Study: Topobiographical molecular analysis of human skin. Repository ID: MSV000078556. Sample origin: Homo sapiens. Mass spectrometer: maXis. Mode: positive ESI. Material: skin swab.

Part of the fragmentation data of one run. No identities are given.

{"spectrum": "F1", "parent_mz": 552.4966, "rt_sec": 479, "ions": [[550.626,2139],[508.419,2659],[508.293,1677],[507.426,10000],[507.298,1734],[476.285,1908],[471.355,1329],[428.344,5434],[427.341,4104],[314.309,1388],[313.307,1792],[313.202,1445],[309.179,1329],[283.175,2254],[203.147,1329],[177.112,4741],[149.134,1445],[136.119,1388],[134.083,1329],[133.089,2312],[127.959,1272],[125.133,1677]]}

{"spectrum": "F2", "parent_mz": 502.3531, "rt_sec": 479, "ions": [[489.353,376],[483.368,329],[441.167,313],[427.343,329],[423.399,595],[422.381,641],[407.369,423],[406.358,2676],[405.357,10000],[405.299,376],[387.372,501],[371.242,329],[321.179,344],[299.293,329],[289.236,329],[251.160,313],[206.807,313],[195.121,1409],[177.114,329],[133.085,955],[125.095,313],[124.993,814]]}

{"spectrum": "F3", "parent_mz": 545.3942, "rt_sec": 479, "ions": [[543.229,10000],[528.980,6966],[501.344,6058],[489.990,8481],[483.420,6664],[466.421,6664],[463.272,10000],[461.281,6361],[449.391,7875],[410.835,6058],[387.204,6966],[300.294,5755],[292.209,6664],[288.820,6966],[284.179,7572],[255.153,5755],[235.168,7875],[234.177,6664],[217.964,6058],[206.142,8481],[177.121,6664],[157.128,7572]]}

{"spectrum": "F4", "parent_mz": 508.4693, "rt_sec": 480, "ions": [[506.348,435],[464.406,1425],[463.396,3718],[429.339,465],[428.339,3584],[427.338,10000],[427.276,570],[419.374,570],[371.099,390],[357.334,585],[314.310,405],[313.311,795],[285.180,525],[284.180,750],[283.173,1604],[239.150,450],[232.187,390],[225.257,540],[221.138,405],[177.112,1245],[142.162,375],[133.087,1439]]}

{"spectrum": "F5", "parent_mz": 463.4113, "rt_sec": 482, "ions": [[449.381,1003],[421.360,1111],[420.371,5054],[419.371,10000],[400.353,753],[397.328,968],[313.310,1757],[257.241,860],[240.146,753],[239.147,5195],[225.042,825],[222.143,753],[196.125,753],[195.123,2043],[191.095,968],[177.111,3369],[169.218,753],[154.007,860],[140.984,825],[134.957,825],[133.086,3083],[111.115,825]]}

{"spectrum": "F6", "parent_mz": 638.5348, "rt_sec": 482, "ions": [[622.495,3153],[621.492,10000],[371.225,3235],[349.257,1892],[347.281,1555],[311.312,1976],[310.307,3403],[301.215,1639],[298.737,3235],[289.236,3026],[272.195,2269],[270.219,1934],[269.718,1765],[243.174,2143],[233.177,3740],[231.194,1892],[214.154,3069],[185.137,2059],[175.133,3403],[173.152,2648],[133.086,3235],[117.088,3194]]}

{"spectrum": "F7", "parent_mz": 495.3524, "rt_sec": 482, "ions": [[487.341,2035],[447.294,2826],[427.304,1470],[371.238,3391],[369.256,2430],[331.209,1470],[289.234,1525],[272.198,2430],[271.144,2035],[249.204,1356],[243.175,2204],[233.115,1470],[231.195,8140],[214.156,5481],[185.134,7572],[173.153,10000],[157.102,1356],[118.093,1470],[117.091,1413],[116.116,1921],[115.112,8080],[97.027,1356]]}

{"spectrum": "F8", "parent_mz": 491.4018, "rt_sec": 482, "ions": [[485.349,1919],[484.850,6401],[484.348,9458],[482.874,2954],[482.369,10000],[481.871,9541],[371.241,1171],[301.218,3379],[299.239,1256],[298.740,3074],[272.195,3276],[270.221,1104],[269.718,2428],[243.177,2479],[233.174,1240],[231.194,2581],[214.155,2751],[185.135,1307],[175.132,1630],[173.151,4890],[117.091,2394],[115.111,2649]]}

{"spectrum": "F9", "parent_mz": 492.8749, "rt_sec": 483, "ions": [[490.886,2515],[490.384,1977],[485.351,2488],[484.849,6916],[484.347,10000],[482.874,1783],[482.372,6616],[481.871,7431],[301.218,1950],[299.237,1085],[291.217,1147],[289.236,1500],[272.699,1085],[272.195,2074],[269.718,2426],[243.177,2488],[233.175,1658],[231.195,2877],[214.154,2814],[173.153,8559],[117.090,2321],[115.111,2929]]}

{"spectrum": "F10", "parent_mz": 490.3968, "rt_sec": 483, "ions": [[485.347,1558],[484.848,4246],[484.349,9209],[483.378,1083],[482.873,1973],[482.371,5474],[481.871,10000],[347.276,1035],[327.762,1083],[301.214,1219],[298.741,1122],[289.236,1306],[272.699,1083],[272.198,1460],[269.719,2224],[243.175,1132],[233.174,1393],[231.196,2186],[214.154,2021],[174.154,1296],[173.153,5918],[115.112,2786]]}

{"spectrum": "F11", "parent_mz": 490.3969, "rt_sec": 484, "ions": [[485.352,860],[484.851,3652],[484.348,6475],[482.875,1676],[482.373,5854],[481.871,10000],[327.762,898],[301.218,1031],[298.738,1344],[289.237,884],[272.698,857],[272.197,1638],[269.718,1779],[243.177,2097],[233.174,1299],[231.195,1851],[214.155,1593],[185.135,751],[175.133,929],[173.153,5674],[117.091,1439],[115.111,2629]]}

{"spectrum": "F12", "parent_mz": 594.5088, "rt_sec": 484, "ions": [[580.474,510],[579.473,804],[579.263,588],[578.472,5726],[577.467,10000],[501.326,451],[383.352,941],[353.297,451],[341.336,471],[339.324,1627],[328.196,510],[327.199,1823],[277.292,549],[221.136,1196],[177.109,706],[137.104,529],[134.088,471],[133.086,1981],[117.090,431],[115.073,431],[111.120,471],[109.102,431]]}

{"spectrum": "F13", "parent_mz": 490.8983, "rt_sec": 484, "ions": [[485.350,1531],[484.850,4612],[484.348,10000],[482.873,1804],[482.373,5586],[481.872,8574],[301.219,1154],[298.739,1614],[289.237,768],[272.700,988],[272.195,2303],[270.222,768],[269.719,1663],[243.176,1799],[241.200,978],[233.172,1565],[231.194,2177],[214.154,1833],[185.134,1052],[173.152,6841],[117.091,1677],[115.111,2230]]}

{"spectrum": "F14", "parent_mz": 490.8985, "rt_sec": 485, "ions": [[485.349,1542],[484.850,3621],[484.349,8086],[482.874,1869],[482.372,5854],[481.871,10000],[347.278,608],[330.237,976],[301.722,555],[301.218,1238],[298.742,1124],[289.239,721],[272.697,729],[272.195,1725],[269.718,1261],[243.174,1356],[233.174,877],[231.195,1759],[214.155,1998],[173.153,5396],[117.090,1128],[115.111,2404]]}

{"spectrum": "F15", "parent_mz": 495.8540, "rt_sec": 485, "ions": [[493.865,3115],[493.364,9057],[492.863,10000],[485.854,620],[485.352,2337],[484.850,3941],[484.348,7128],[371.242,539],[330.240,752],[301.214,1279],[289.237,740],[272.698,1416],[272.196,2744],[243.175,1817],[233.172,627],[231.194,1153],[214.156,2480],[185.134,858],[175.132,645],[174.155,952],[173.154,3152],[115.112,1610]]}

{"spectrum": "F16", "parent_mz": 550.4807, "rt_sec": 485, "ions": [[548.402,713],[537.005,713],[536.446,594],[535.444,832],[534.443,2654],[533.439,10000],[489.415,693],[472.369,2020],[471.365,8633],[451.386,1387],[450.386,911],[449.385,594],[383.354,970],[339.326,950],[283.175,970],[265.165,654],[239.150,594],[195.118,1168],[177.111,1782],[138.144,455],[133.085,1149],[126.138,455]]}

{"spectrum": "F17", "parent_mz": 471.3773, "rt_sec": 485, "ions": [[420.290,782],[349.250,782],[309.223,1478],[292.218,986],[291.216,3015],[251.183,667],[239.146,667],[234.175,812],[233.174,5073],[231.163,870],[175.133,8696],[174.153,1130],[173.152,3594],[166.129,667],[159.135,1188],[133.081,667],[125.135,638],[118.094,2290],[117.091,10000],[115.111,5654],[115.075,1710],[108.084,724]]}

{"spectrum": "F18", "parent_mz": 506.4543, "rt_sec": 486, "ions": [[504.835,2075],[504.322,2177],[503.826,2959],[503.336,2822],[491.425,1565],[490.417,7075],[489.412,10000],[417.901,919],[389.256,1259],[289.241,884],[253.213,1190],[240.157,1122],[239.146,4490],[231.193,1666],[177.114,1497],[174.073,884],[173.158,884],[166.085,884],[151.094,850],[133.086,2007],[117.092,1497],[111.116,850]]}

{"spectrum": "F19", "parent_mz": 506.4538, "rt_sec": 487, "ions": [[504.344,623],[503.829,598],[496.459,773],[490.417,2693],[489.413,10000],[467.794,773],[445.387,798],[239.148,2294],[233.173,698],[232.189,673],[224.059,623],[221.136,848],[212.794,723],[177.109,773],[175.140,623],[173.154,823],[152.091,573],[151.094,573],[133.086,2294],[115.112,673],[97.102,698],[95.046,573]]}

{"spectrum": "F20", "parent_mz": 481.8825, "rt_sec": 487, "ions": [[464.366,998],[429.278,1475],[405.320,933],[365.289,911],[349.258,998],[347.277,2539],[327.761,1519],[301.217,1171],[298.741,1301],[291.217,1454],[289.235,2734],[269.720,1259],[243.176,2559],[241.197,1519],[233.174,1823],[232.200,1019],[231.195,4099],[214.153,3970],[185.132,3015],[173.152,10000],[117.091,2581],[115.110,2365]]}

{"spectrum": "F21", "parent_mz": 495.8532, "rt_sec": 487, "ions": [[493.865,2650],[493.361,8156],[492.862,8340],[485.853,920],[485.351,4879],[484.851,7106],[484.346,10000],[429.292,754],[371.235,1086],[369.261,1399],[302.210,902],[301.722,1012],[301.216,1289],[289.234,902],[272.701,718],[272.197,1786],[243.174,1307],[214.155,2430],[185.133,1105],[173.152,5339],[116.113,736],[115.113,1251]]}

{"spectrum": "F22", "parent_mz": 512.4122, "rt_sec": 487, "ions": [[510.680,3808],[510.449,3808],[510.336,4285],[493.408,10000],[468.814,3016],[406.354,3175],[392.184,3491],[348.706,3016],[297.217,2698],[283.175,5554],[267.269,3175],[239.136,3491],[235.971,2540],[233.174,3016],[231.122,3966],[213.142,3175],[211.242,3175],[193.002,3016],[191.040,3016],[173.155,2698],[167.140,3333],[115.116,4443]]}

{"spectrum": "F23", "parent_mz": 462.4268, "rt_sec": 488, "ions": [[456.804,463],[447.412,1079],[446.388,2974],[445.388,10000],[431.293,485],[423.325,396],[402.364,418],[390.316,418],[386.261,418],[209.110,441],[195.123,4207],[183.136,441],[177.112,2357],[151.097,1234],[149.129,331],[135.093,441],[133.085,2092],[125.133,1013],[124.118,463],[115.889,507],[105.033,507],[95.082,507]]}

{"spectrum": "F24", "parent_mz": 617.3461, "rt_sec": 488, "ions": [[615.574,4353],[615.414,4676],[614.459,3549],[575.399,3708],[539.479,5806],[538.464,9194],[537.432,5159],[513.384,5644],[504.858,3708],[497.381,9511],[411.363,3870],[351.254,3387],[298.739,4194],[265.096,10000],[261.206,3387],[239.084,6610],[232.172,3387],[197.072,3549],[187.147,3387],[185.086,4032],[173.154,5159],[157.084,3387]]}

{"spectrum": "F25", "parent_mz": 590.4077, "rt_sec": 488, "ions": [[587.456,634],[577.458,1813],[515.393,1661],[511.442,3203],[510.437,10000],[495.418,936],[494.409,2085],[493.406,7524],[423.336,634],[383.348,695],[331.273,574],[327.329,574],[327.201,544],[300.229,574],[287.123,634],[284.266,1027],[283.295,574],[283.178,574],[269.249,906],[252.110,604],[117.091,634],[111.040,695]]}

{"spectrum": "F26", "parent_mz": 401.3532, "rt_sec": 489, "ions": [[399.354,3065],[399.310,10000],[383.328,2799],[365.340,2799],[303.189,2666],[267.158,2666],[187.153,2799],[178.160,2532],[177.123,2532],[177.021,2666],[175.111,4532],[168.082,2933],[164.144,2532],[159.107,2532],[159.084,3333],[157.099,5065],[151.092,4131],[145.100,2666],[143.086,3466],[133.084,4664],[131.083,2532],[111.115,2933]]}

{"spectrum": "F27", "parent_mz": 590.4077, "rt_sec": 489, "ions": [[588.557,739],[572.532,705],[550.410,739],[515.389,1141],[511.440,1644],[510.435,10000],[494.417,1913],[493.406,4229],[389.309,671],[383.348,739],[297.272,671],[284.262,671],[283.255,1074],[283.176,872],[272.203,839],[239.152,739],[217.184,705],[177.116,671],[161.981,705],[133.081,806],[126.988,772],[108.089,671]]}

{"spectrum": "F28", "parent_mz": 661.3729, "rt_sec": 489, "ions": [[659.602,10000],[607.943,2133],[582.508,2601],[581.468,2268],[542.406,3401],[541.408,8399],[538.463,2201],[417.799,2133],[365.784,2401],[298.750,3268],[289.243,2268],[265.106,2401],[243.174,2868],[239.097,2801],[233.174,3334],[215.147,3001],[214.154,3334],[186.123,2601],[173.155,5669],[142.937,2734],[137.106,3401],[117.091,2268]]}

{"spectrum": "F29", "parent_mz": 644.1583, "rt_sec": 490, "ions": [[642.645,939],[642.491,10000],[641.108,1091],[640.137,1462],[639.131,939],[638.800,3211],[638.466,1659],[638.150,939],[637.824,1376],[637.482,1638],[637.151,2924],[636.812,1397],[561.425,1048],[560.469,982],[356.778,1942],[269.714,1747],[233.174,1681],[231.195,1528],[189.053,982],[173.153,3581],[117.091,2423],[115.111,1965]]}

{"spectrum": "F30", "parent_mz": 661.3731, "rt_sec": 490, "ions": [[659.608,3305],[659.479,2876],[644.620,1931],[582.493,3132],[581.408,2446],[557.402,2102],[542.413,3861],[541.408,10000],[454.360,1759],[356.781,1759],[298.742,3218],[291.220,2617],[289.240,3775],[269.717,2532],[243.172,2532],[239.087,2833],[233.173,4248],[231.193,4376],[185.133,3177],[173.152,3519],[142.937,1716],[117.090,4076]]}

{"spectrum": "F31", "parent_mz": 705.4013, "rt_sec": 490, "ions": [[703.637,2675],[703.487,2394],[702.632,3097],[702.443,1760],[686.688,2606],[617.329,2535],[601.433,1760],[585.432,10000],[583.497,1620],[389.276,1830],[349.892,1972],[331.233,1830],[309.214,1620],[305.881,1620],[302.199,1690],[296.191,1830],[287.144,2042],[283.110,2394],[282.199,1690],[233.175,2464],[143.933,1830],[129.091,1760]]}

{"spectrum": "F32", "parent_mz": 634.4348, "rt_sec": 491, "ions": [[559.418,2888],[555.466,3765],[554.463,10000],[537.438,5190],[353.357,1799],[327.196,1674],[310.309,3054],[298.735,2678],[291.219,1925],[272.192,1967],[269.718,1674],[244.167,1632],[243.177,2678],[233.175,4016],[214.155,1841],[175.131,3765],[174.151,2218],[173.152,2637],[141.115,1882],[118.095,1589],[117.090,5229],[116.113,1632]]}

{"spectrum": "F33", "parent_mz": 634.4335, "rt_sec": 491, "ions": [[629.458,1390],[559.423,2406],[555.469,4211],[554.463,10000],[537.436,2406],[424.324,1730],[423.340,1504],[407.304,1390],[405.321,1390],[354.339,1466],[349.255,1842],[310.310,1578],[298.739,1466],[291.219,1918],[272.199,1692],[269.720,1578],[233.173,4849],[175.132,5337],[173.152,3835],[159.137,1654],[117.089,3157],[115.109,1428]]}

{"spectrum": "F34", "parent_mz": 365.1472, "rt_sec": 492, "ions": [[333.749,10000],[244.112,5556],[243.093,5556],[164.078,8519]]}

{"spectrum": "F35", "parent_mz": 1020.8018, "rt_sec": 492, "ions": [[1019.228,5678],[1018.999,4317],[1018.209,7952],[1017.711,7952],[1016.266,4317],[1004.761,3635],[1003.739,6591],[955.287,4317],[938.810,4543],[817.373,4317],[464.386,4317],[443.362,4772],[409.820,4543],[368.237,4772],[347.279,4772],[250.288,4317],[231.197,10000],[219.061,4772],[174.152,5000],[173.153,4089],[158.128,5909],[117.091,7500]]}

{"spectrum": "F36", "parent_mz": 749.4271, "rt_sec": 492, "ions": [[743.556,1741],[743.058,1237],[629.458,1436],[429.284,1023],[327.761,2764],[298.742,2793],[289.236,2229],[272.697,1084],[269.719,3281],[250.205,977],[243.176,2458],[233.173,1633],[231.195,4321],[214.153,2688],[212.174,1023],[203.167,1053],[175.133,992],[174.158,992],[173.153,10000],[157.121,977],[117.089,3909],[115.112,4304]]}

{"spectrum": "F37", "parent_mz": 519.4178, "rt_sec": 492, "ions": [[513.871,2820],[513.367,4128],[512.397,772],[511.893,2583],[511.393,5488],[510.893,10000],[356.783,939],[347.282,839],[330.238,789],[328.763,721],[298.740,1577],[289.234,822],[272.696,1057],[272.199,721],[270.217,755],[269.718,1779],[241.200,1141],[233.174,1040],[231.194,872],[214.155,1091],[173.153,3457],[117.091,1040]]}

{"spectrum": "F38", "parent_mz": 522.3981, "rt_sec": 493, "ions": [[520.406,2872],[519.905,5887],[519.405,5024],[514.380,1819],[513.869,4786],[513.369,6125],[511.896,6366],[511.390,6986],[510.891,10000],[507.420,2393],[447.291,1819],[301.217,3445],[272.196,3303],[269.717,2106],[243.173,2393],[233.172,1770],[231.199,3782],[214.158,1867],[185.133,2154],[175.133,2536],[173.153,7611],[115.111,1867]]}

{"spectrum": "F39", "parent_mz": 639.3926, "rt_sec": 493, "ions": [[637.630,1272],[637.466,1670],[629.465,1490],[628.960,1193],[560.420,4036],[559.416,10000],[480.385,1332],[347.277,1153],[311.310,1093],[310.309,2246],[299.241,1471],[291.215,1133],[269.717,1989],[243.172,1153],[233.173,2485],[231.194,1650],[214.152,1490],[175.132,1650],[173.153,2803],[159.137,1074],[117.090,1710],[115.112,1630]]}

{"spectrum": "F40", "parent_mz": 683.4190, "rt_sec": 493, "ions": [[664.461,381],[662.649,528],[605.454,410],[604.449,2214],[603.442,10000],[601.486,440],[600.494,880],[599.493,469],[598.477,528],[582.487,454],[559.416,2595],[481.364,381],[383.136,410],[342.262,440],[282.282,616],[269.728,484],[243.175,396],[233.174,1290],[173.150,587],[133.088,381],[116.077,381],[115.077,367]]}

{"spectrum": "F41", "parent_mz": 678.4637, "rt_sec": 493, "ions": [[675.503,1025],[675.325,997],[663.454,2222],[662.637,1025],[649.457,769],[603.440,2964],[600.494,1425],[599.496,3562],[598.488,10000],[583.498,1225],[582.465,1083],[581.459,2136],[538.433,741],[439.199,1425],[383.141,826],[365.131,2279],[309.182,712],[269.723,826],[233.169,826],[173.152,1083],[133.086,712],[89.060,798]]}

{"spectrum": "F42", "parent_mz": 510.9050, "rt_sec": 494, "ions": [[405.319,1716],[347.275,1637],[301.217,2058],[298.738,3140],[291.215,2243],[289.234,1742],[272.193,1689],[269.717,3986],[243.176,2771],[241.199,1240],[233.173,3273],[232.193,1188],[231.194,5092],[214.155,2640],[193.144,1214],[185.135,1689],[176.132,1504],[175.132,2296],[174.156,1689],[173.153,10000],[117.091,4565],[115.110,3404]]}

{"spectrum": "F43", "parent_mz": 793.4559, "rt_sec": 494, "ions": [[790.612,1624],[705.395,2273],[693.505,1818],[692.496,4157],[691.497,1818],[675.480,2792],[674.485,3636],[673.483,10000],[670.526,2273],[473.872,1559],[438.003,1818],[433.835,1493],[415.810,1624],[356.914,1689],[316.247,1689],[270.718,1689],[243.120,2014],[239.085,1948],[231.203,1493],[222.994,1624],[172.020,1493],[159.144,1559]]}

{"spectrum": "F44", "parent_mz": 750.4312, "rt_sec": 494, "ions": [[744.063,1651],[743.561,2816],[743.057,2525],[630.461,4057],[629.459,6525],[347.280,1883],[327.760,2156],[301.216,2388],[299.242,1902],[298.741,3514],[289.238,3553],[272.196,1728],[270.222,1592],[269.719,5145],[243.174,3592],[233.172,5223],[231.194,5280],[214.153,1747],[175.132,3087],[173.152,10000],[117.091,2156],[115.111,4078]]}

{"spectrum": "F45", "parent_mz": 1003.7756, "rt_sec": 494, "ions": [[1003.764,3640],[911.628,1962],[907.674,1076],[906.667,2120],[793.427,886],[599.432,1076],[406.326,886],[347.282,949],[331.251,759],[290.241,1962],[289.234,3101],[269.715,949],[234.181,728],[233.172,981],[232.195,1140],[231.195,3196],[198.977,759],[174.157,1171],[173.154,10000],[119.087,728],[117.093,2373],[115.110,3354]]}

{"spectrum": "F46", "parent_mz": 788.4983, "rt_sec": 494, "ions": [[786.618,543],[785.497,588],[713.531,543],[705.382,973],[694.493,634],[693.497,701],[692.499,2964],[691.494,10000],[688.556,724],[673.479,1877],[647.495,565],[508.271,565],[386.789,588],[323.220,565],[291.215,769],[290.894,565],[285.165,543],[252.192,634],[233.175,746],[185.078,792],[184.075,2466],[169.192,656]]}

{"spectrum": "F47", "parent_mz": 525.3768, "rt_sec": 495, "ions": [[523.384,759],[522.886,5340],[522.386,10000],[521.883,3482],[514.873,532],[514.374,2806],[513.870,4012],[513.370,992],[487.319,418],[447.292,432],[387.270,347],[301.719,432],[301.218,326],[272.695,610],[272.195,964],[243.174,1205],[231.193,354],[214.155,1496],[185.132,815],[174.157,489],[173.153,1375],[115.112,745]]}

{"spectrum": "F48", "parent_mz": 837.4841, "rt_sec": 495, "ions": [[751.424,1158],[750.409,1211],[749.416,2158],[737.531,2895],[736.523,1263],[735.514,3106],[718.512,4685],[717.515,10000],[705.375,1579],[612.795,1369],[521.716,1632],[313.270,1158],[251.182,1421],[247.831,1106],[243.174,1316],[235.196,1263],[231.194,1369],[185.137,1316],[184.073,1106],[159.136,1106],[127.115,1106],[115.077,1158]]}

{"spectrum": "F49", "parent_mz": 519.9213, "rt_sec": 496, "ions": [[514.372,752],[513.870,1838],[513.369,3850],[512.397,399],[511.896,1775],[511.393,5063],[510.893,10000],[347.279,357],[327.761,641],[301.217,593],[298.741,969],[272.196,625],[270.220,387],[269.719,1026],[243.176,650],[241.199,397],[233.175,568],[231.195,1360],[214.154,652],[173.153,3037],[117.091,663],[115.111,1448]]}

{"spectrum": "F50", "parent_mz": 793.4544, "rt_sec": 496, "ions": [[791.569,4116],[790.625,2647],[790.255,2743],[714.565,2450],[693.492,4313],[692.503,3431],[675.480,2450],[674.491,5293],[673.487,10000],[629.464,2842],[469.322,2351],[458.331,2940],[385.250,2450],[362.253,2450],[360.254,2548],[354.926,2351],[341.927,2450],[280.185,2548],[277.880,2351],[265.113,2548],[204.151,2351],[197.136,2548]]}

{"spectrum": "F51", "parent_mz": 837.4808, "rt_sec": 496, "ions": [[833.605,1482],[795.467,1358],[757.033,1482],[750.409,1358],[737.538,3334],[736.537,2902],[735.520,1975],[718.518,4200],[717.511,10000],[705.520,1543],[697.001,1420],[465.332,1297],[460.991,1543],[418.283,1297],[409.301,1297],[374.274,1420],[300.198,1297],[299.241,1790],[283.114,1358],[273.697,1482],[215.161,1297],[101.099,1543]]}

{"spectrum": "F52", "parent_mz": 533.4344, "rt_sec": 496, "ions": [[531.834,5316],[531.778,2523],[531.341,10000],[530.853,3602],[530.362,6485],[530.333,5673],[525.410,3872],[524.904,8557],[523.338,2703],[522.360,4774],[521.862,2432],[521.357,2703],[475.770,2162],[367.166,1981],[338.718,2252],[309.098,2972],[305.238,2072],[289.235,1891],[249.073,2972],[231.194,3963],[173.153,2613],[103.042,1981]]}

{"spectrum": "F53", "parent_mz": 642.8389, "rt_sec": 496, "ions": [[640.623,5957],[640.489,2020],[639.138,2777],[638.800,4897],[638.466,6312],[638.152,3232],[637.825,2777],[637.485,8279],[637.152,10000],[636.813,7879],[621.417,2474],[405.313,1970],[328.273,2273],[269.715,2070],[233.174,4342],[231.195,2524],[214.155,2121],[175.131,4139],[173.153,7170],[157.123,2070],[117.091,5455],[115.110,3333]]}

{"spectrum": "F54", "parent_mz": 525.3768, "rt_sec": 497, "ions": [[523.387,1566],[522.885,6192],[522.384,10000],[521.882,5999],[514.874,708],[514.372,2965],[513.870,3873],[513.368,1886],[302.220,381],[301.719,944],[301.218,533],[289.235,486],[272.698,847],[272.197,1094],[243.176,1561],[231.195,822],[214.154,1656],[185.133,1091],[175.134,414],[174.158,547],[173.153,2713],[115.111,966]]}

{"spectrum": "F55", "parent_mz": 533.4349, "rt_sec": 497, "ions": [[531.866,3915],[531.343,5979],[530.857,5462],[530.374,7522],[530.337,5154],[525.413,10000],[524.911,5257],[523.356,2474],[521.855,5979],[510.888,2782],[486.845,2474],[484.880,2370],[395.902,2680],[347.285,2370],[320.132,2887],[309.202,2370],[292.144,2474],[251.159,3915],[191.018,2474],[185.135,2887],[173.153,4846],[123.121,2370]]}

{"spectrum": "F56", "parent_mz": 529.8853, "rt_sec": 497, "ions": [[526.505,2000],[524.932,2320],[522.841,3281],[522.362,4159],[521.858,5602],[521.356,10000],[491.726,2000],[459.698,2000],[347.256,2000],[309.209,2961],[280.696,2320],[280.187,2160],[231.197,2720],[222.143,2000],[191.017,2560],[189.086,2160],[189.005,3040],[175.140,1920],[174.155,1920],[173.153,2961],[117.093,2160],[115.107,1920]]}

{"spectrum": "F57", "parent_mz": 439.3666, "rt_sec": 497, "ions": [[437.812,7858],[436.876,7142],[422.355,7142],[420.371,8574],[405.329,8213],[374.174,7858],[269.190,10000],[205.206,6787],[205.157,7142],[204.936,7142],[178.112,8929],[175.014,8929],[174.136,6787],[173.159,6787],[165.134,8929],[161.096,7142],[140.114,8574],[139.114,7503],[137.104,9645],[133.063,7142],[109.106,6787],[105.071,7142]]}

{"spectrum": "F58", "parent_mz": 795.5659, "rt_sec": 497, "ions": [[793.537,786],[793.435,10000],[792.573,1692],[791.577,906],[713.544,1329],[675.487,755],[674.474,1027],[673.480,2477],[651.455,1148],[549.142,755],[505.338,786],[464.343,815],[449.320,786],[447.300,1541],[394.301,755],[360.945,906],[302.206,815],[249.214,846],[233.176,1389],[166.121,1329],[129.987,725],[81.079,755]]}

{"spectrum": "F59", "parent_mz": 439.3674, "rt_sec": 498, "ions": [[437.308,7738],[420.363,6128],[395.803,9354],[372.764,6774],[355.295,6128],[301.222,7738],[295.296,6128],[272.278,8061],[258.233,6774],[251.041,7415],[244.221,6451],[241.216,6128],[225.119,6128],[177.090,6128],[166.090,7415],[161.096,10000],[157.104,6128],[139.106,6774],[112.075,7738],[109.100,6774],[107.082,6451],[95.087,6128]]}

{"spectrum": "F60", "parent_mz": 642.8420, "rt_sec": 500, "ions": [[640.617,3727],[640.447,2295],[640.126,2258],[639.476,2545],[639.140,2903],[638.799,2903],[638.471,5592],[638.150,1721],[637.809,2832],[637.483,4732],[637.150,10000],[636.814,8638],[429.282,1649],[298.737,2366],[282.275,1756],[270.717,1614],[233.172,5949],[214.157,1541],[173.153,7347],[117.091,6020],[115.110,5842],[110.103,1505]]}
